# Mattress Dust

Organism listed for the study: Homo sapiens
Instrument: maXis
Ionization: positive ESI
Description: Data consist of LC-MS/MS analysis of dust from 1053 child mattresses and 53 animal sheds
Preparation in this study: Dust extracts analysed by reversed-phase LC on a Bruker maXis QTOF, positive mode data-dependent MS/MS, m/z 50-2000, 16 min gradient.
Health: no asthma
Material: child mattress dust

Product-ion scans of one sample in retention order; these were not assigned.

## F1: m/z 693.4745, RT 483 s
309.278  0.05
371.162  0.15
423.045  0.08
451.080  0.07
595.379  0.10
691.303  0.11
693.477  1.00

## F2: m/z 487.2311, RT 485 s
142.939  0.09
275.189  0.04
365.146  0.13
366.149  0.04
367.280  0.06
383.155  0.21
384.156  0.07
401.167  0.21
402.170  0.05
407.273  0.05
419.177  0.28
420.178  0.09
421.177  0.06
437.187  0.21
438.191  0.05
441.261  0.05
442.190  0.06
487.230  1.00

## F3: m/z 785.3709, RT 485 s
487.231  0.04
684.436  0.05
699.279  0.02
781.526  0.03
782.523  0.06
785.369  1.00

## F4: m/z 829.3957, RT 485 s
481.215  0.09
482.218  0.04
727.465  0.04
728.458  0.04
729.460  0.05
826.557  0.04
829.398  1.00

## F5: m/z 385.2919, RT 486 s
283.263  0.66
284.266  0.13
285.267  0.03
324.326  1.00
325.329  0.32
326.335  0.05
383.400  0.02
385.291  0.22

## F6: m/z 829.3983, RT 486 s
369.383  0.10
481.213  0.09
728.469  0.05
729.464  0.06
829.396  1.00

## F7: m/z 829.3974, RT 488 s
291.236  0.03
369.384  0.04
531.258  0.09
532.256  0.05
728.458  0.05
729.459  0.04
829.399  1.00

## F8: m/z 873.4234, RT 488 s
291.241  0.04
324.324  0.09
369.383  0.63
370.387  0.07
429.318  0.09
525.242  0.11
772.489  0.07
773.492  0.05
873.426  1.00

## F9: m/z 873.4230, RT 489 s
133.085  0.03
291.228  0.05
324.327  0.06
369.382  0.34
370.387  0.05
429.320  0.03
525.241  0.06
526.248  0.04
531.254  0.03
772.483  0.09
773.490  0.05
873.423  1.00

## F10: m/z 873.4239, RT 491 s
291.230  0.03
324.326  0.03
369.384  0.14
525.238  0.06
771.487  0.04
772.488  0.09
773.487  0.10
873.424  1.00

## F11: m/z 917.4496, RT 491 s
133.084  0.05
291.232  0.04
416.372  0.06
815.507  0.05
816.513  0.14
817.527  0.06
917.450  1.00

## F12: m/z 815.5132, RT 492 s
487.232  0.03
815.513  1.00

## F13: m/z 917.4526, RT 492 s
133.087  0.06
816.512  0.11
817.525  0.04
917.451  1.00

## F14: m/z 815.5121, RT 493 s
133.084  0.02
815.514  1.00

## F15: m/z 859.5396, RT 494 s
531.254  0.08
532.258  0.04
859.540  1.00

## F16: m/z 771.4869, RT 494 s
771.488  1.00

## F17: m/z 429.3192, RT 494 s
146.117  0.04
295.265  0.05
309.280  1.00
310.309  0.39
311.314  0.15
429.318  0.76

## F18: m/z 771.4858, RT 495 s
771.486  1.00

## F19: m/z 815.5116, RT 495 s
133.087  0.02
815.512  1.00

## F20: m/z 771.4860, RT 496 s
771.486  1.00

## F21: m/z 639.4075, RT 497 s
553.306  0.01
639.408  1.00

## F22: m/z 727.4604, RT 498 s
556.354  0.01
556.851  0.02
564.337  0.01
727.461  1.00

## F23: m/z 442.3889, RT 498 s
309.280  1.00
310.282  0.20
311.285  0.02
323.295  0.04
442.389  0.12

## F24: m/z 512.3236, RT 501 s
463.272  0.04
509.332  0.07
509.817  0.05
512.323  1.00

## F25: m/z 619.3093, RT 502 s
177.110  0.02
499.359  0.08
500.361  0.02
539.351  0.03
619.309  1.00

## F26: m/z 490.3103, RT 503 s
133.084  0.05
365.145  0.09
383.155  0.11
401.169  0.13
402.170  0.07
419.175  0.13
421.167  0.04
487.356  0.06
487.806  0.05
490.309  1.00

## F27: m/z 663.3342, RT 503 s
543.386  0.03
583.377  0.01
663.335  1.00

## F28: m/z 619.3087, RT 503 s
133.086  0.08
177.112  0.09
499.358  0.10
617.421  0.04
619.306  1.00

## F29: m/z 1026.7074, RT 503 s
311.295  0.23
312.295  0.08
430.388  1.00
431.391  0.26
432.392  0.04

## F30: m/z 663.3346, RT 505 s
490.821  0.02
543.387  0.04
544.392  0.02
563.406  0.02
663.335  1.00

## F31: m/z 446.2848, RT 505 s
309.280  0.19
310.281  0.30
311.283  0.08
365.146  0.12
383.155  0.17
384.157  0.08
401.167  0.37
402.168  0.10
419.177  0.19
443.272  0.14
443.332  0.12
446.283  1.00

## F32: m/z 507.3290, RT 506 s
155.068  0.02
244.087  0.02
309.278  0.33
310.282  0.10
381.186  0.02
383.122  0.02
401.129  0.01
428.371  0.04
507.329  1.00

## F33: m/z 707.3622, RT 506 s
587.409  0.03
605.427  0.01
607.417  0.01
707.362  1.00

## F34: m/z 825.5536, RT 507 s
825.554  1.00

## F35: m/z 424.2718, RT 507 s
324.325  1.00
401.170  0.03
419.180  0.03
424.271  0.22

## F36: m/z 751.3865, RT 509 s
177.109  0.02
371.167  0.01
631.426  0.02
649.454  0.02
650.451  0.02
651.451  0.03
713.310  0.01
751.387  1.00

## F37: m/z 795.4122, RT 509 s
694.477  0.06
695.484  0.03
795.413  1.00

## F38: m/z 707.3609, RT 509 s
133.086  0.05
177.115  0.08
184.072  0.05
707.360  1.00

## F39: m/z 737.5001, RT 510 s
737.500  1.00

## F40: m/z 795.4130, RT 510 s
693.469  0.03
694.478  0.05
697.447  0.05
698.445  0.03
713.319  0.03
795.411  1.00
